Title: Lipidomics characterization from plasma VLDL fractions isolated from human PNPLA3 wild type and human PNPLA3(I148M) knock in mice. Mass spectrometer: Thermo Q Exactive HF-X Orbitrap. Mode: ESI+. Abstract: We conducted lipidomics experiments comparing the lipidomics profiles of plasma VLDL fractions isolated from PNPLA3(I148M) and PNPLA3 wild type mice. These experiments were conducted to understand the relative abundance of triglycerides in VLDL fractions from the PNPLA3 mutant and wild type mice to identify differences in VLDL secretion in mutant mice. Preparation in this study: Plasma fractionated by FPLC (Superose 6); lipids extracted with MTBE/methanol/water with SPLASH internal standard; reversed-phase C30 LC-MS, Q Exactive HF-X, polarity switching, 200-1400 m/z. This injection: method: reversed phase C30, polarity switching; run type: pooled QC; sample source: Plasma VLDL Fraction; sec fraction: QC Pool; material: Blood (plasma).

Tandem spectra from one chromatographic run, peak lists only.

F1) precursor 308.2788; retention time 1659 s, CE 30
(88.893, 139) (88.896, 140) (89.060, 298) (158.887, 153) (193.202, 145) (211.069, 336) (211.077, 586) (211.089, 999)

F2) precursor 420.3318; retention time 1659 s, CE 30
(66.015, 241) (71.893, 251) (76.873, 229) (90.918, 267) (171.138, 999) (212.995, 978) (213.008, 691) (224.901, 322) (405.197, 236)

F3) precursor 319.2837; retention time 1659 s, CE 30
(55.027, 660) (75.979, 664) (78.943, 712) (89.060, 999) (92.002, 602) (98.071, 698) (158.804, 674) (161.833, 891) (259.933, 833) (315.704, 885)

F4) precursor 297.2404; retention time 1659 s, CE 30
(75.683, 290) (95.721, 226) (100.076, 291) (110.762, 254) (120.309, 249) (124.171, 229) (203.514, 262) (214.305, 999) (255.786, 231) (297.240, 288)

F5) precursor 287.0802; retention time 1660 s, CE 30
(86.910, 111) (177.067, 999) (194.110, 143) (283.110, 140)

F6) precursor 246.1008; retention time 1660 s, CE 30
(61.975, 707) (66.089, 762) (83.935, 772) (84.960, 999) (87.051, 849) (95.966, 688) (110.017, 808) (143.996, 732) (203.050, 816) (204.775, 817)

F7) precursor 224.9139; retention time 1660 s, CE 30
(50.999, 250) (147.116, 352) (178.882, 493) (197.250, 262) (201.898, 999)

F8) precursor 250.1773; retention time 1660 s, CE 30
(54.766, 222) (59.484, 232) (87.218, 199) (93.287, 204) (95.298, 206) (107.371, 198) (110.179, 212) (124.279, 202) (129.708, 202) (132.746, 207) (179.536, 204) (210.058, 234) (214.300, 999)

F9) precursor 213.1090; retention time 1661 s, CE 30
(57.966, 527) (64.073, 519) (109.057, 486) (134.089, 496) (138.135, 535) (151.889, 433) (178.935, 491) (199.768, 567) (213.111, 999)

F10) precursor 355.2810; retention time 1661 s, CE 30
(55.969, 476) (91.058, 469) (125.061, 415) (161.805, 437) (163.199, 411) (355.280, 999)

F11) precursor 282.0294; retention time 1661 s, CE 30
(117.033, 945) (152.175, 925) (160.947, 878) (229.166, 964) (245.953, 999)

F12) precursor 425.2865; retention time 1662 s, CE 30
(83.956, 164) (89.060, 234) (200.223, 160) (214.866, 156) (235.240, 148) (241.949, 150) (368.065, 156) (425.286, 999)

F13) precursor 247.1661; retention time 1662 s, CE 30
(63.035, 68) (63.955, 72) (105.933, 63) (124.087, 999)

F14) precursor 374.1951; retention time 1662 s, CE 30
(65.951, 220) (84.900, 175) (212.114, 999) (212.126, 548) (312.995, 199)

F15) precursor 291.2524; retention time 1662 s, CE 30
(51.667, 203) (54.141, 182) (62.733, 199) (63.287, 190) (74.556, 181) (87.168, 194) (97.517, 208) (98.150, 240) (115.367, 239) (134.636, 230) (169.251, 223) (203.679, 219) (214.291, 306) (214.301, 999) (214.316, 217) (223.751, 194)

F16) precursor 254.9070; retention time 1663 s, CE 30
(50.923, 145) (68.077, 130) (115.152, 135) (123.964, 170) (164.851, 126) (177.008, 156) (187.901, 282) (195.131, 157) (208.208, 144) (212.250, 999) (231.891, 252)

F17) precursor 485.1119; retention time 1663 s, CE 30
(57.905, 777) (64.083, 999) (66.950, 782) (91.939, 700) (185.006, 796) (412.292, 771)

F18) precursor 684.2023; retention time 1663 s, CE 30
(51.950, 713) (69.070, 686) (78.870, 785) (116.084, 954) (119.983, 839) (196.089, 769) (220.951, 784) (253.248, 884) (331.316, 835) (359.027, 999) (387.405, 780) (465.049, 844)

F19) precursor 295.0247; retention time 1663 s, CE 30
(69.195, 251) (73.232, 234) (87.683, 268) (97.883, 222) (98.901, 220) (99.731, 241) (101.459, 227) (120.696, 202) (166.423, 196) (190.869, 217) (214.297, 999) (218.501, 215) (271.609, 204)

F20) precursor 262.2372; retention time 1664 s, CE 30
(90.977, 416) (113.994, 269) (157.177, 276) (214.216, 378) (241.235, 273) (262.237, 999)

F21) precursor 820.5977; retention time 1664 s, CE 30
(76.970, 266) (89.060, 999) (109.983, 284) (133.086, 469) (135.889, 270) (156.868, 259) (173.127, 311) (243.003, 273) (318.769, 235) (499.770, 282) (503.704, 261) (509.586, 306) (761.246, 257) (766.732, 254)

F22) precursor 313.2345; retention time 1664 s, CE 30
(73.897, 399) (95.100, 360) (104.962, 330) (108.983, 387) (169.948, 347) (231.211, 377) (313.234, 999)

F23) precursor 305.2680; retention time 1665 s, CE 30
(51.029, 348) (52.015, 350) (69.919, 315) (71.086, 366) (77.055, 386) (89.060, 942) (97.035, 352) (153.128, 350) (214.900, 999) (246.286, 356)

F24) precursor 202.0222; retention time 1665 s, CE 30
(66.007, 133) (92.080, 144) (109.056, 128) (161.912, 133) (179.006, 999) (185.081, 142)

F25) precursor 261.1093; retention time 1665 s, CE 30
(54.063, 38) (60.087, 34) (62.982, 39) (76.887, 30) (173.111, 32) (192.939, 44) (213.778, 114) (213.791, 85) (223.961, 31) (244.954, 31) (261.109, 999)

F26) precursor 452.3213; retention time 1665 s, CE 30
(72.012, 684) (87.959, 685) (89.060, 999) (98.022, 740) (100.899, 638) (117.159, 680) (176.219, 667) (204.167, 658) (254.025, 827)

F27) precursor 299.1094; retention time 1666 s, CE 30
(77.962, 212) (84.078, 200) (161.960, 228) (204.236, 208) (211.945, 298) (214.252, 999) (292.259, 234) (299.109, 319)

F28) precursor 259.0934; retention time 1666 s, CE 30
(64.673, 223) (64.775, 245) (64.938, 223) (65.350, 253) (67.569, 228) (68.206, 273) (69.845, 246) (76.520, 244) (77.205, 251) (78.376, 239) (124.108, 261) (160.603, 246) (199.395, 259) (214.296, 999) (214.308, 554) (236.933, 256)

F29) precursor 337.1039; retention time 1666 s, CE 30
(76.988, 100) (133.141, 98) (159.861, 115) (187.149, 107) (207.092, 101) (337.103, 999)

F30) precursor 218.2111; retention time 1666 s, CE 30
(51.911, 104) (75.893, 121) (206.164, 107) (213.782, 511) (218.211, 999)

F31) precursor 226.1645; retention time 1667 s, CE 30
(54.916, 509) (62.012, 515) (84.960, 601) (107.013, 610) (117.980, 753) (143.996, 999) (157.964, 534) (161.969, 943) (162.007, 876) (181.169, 594) (206.992, 486)

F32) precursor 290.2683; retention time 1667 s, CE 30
(52.931, 56) (75.891, 62) (102.123, 62) (128.099, 57) (131.928, 60) (195.991, 71) (202.121, 60) (212.118, 531) (212.129, 69) (242.247, 263) (290.268, 999)

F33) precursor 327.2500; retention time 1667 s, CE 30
(58.963, 186) (69.055, 195) (89.060, 302) (124.877, 198) (133.086, 213) (172.994, 226) (251.005, 210) (297.095, 223) (327.250, 999)

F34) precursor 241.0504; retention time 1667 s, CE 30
(58.086, 261) (114.035, 285) (119.045, 297) (130.940, 296) (141.113, 302) (177.008, 446) (196.084, 362) (213.140, 999) (213.153, 913) (237.006, 336) (241.050, 680)

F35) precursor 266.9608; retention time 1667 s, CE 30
(59.935, 458) (61.088, 332) (168.858, 433) (183.091, 999) (185.903, 673)

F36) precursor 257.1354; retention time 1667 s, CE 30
(77.046, 650) (113.989, 760) (133.076, 668) (159.083, 693) (257.135, 999)

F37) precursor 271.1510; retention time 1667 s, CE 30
(51.072, 182) (128.936, 188) (200.834, 227) (229.106, 274) (271.150, 999)

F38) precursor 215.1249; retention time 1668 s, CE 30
(93.866, 88) (131.011, 77) (215.125, 999)

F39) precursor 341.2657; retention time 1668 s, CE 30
(51.051, 156) (60.034, 176) (72.081, 213) (93.903, 202) (135.887, 220) (163.198, 180) (211.911, 173) (332.052, 167) (336.232, 215) (341.265, 999)

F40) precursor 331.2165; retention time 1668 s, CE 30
(60.936, 118) (86.012, 128) (96.071, 102) (113.857, 104) (161.880, 94) (183.195, 116) (211.035, 427) (211.048, 882) (301.252, 113) (331.215, 999)
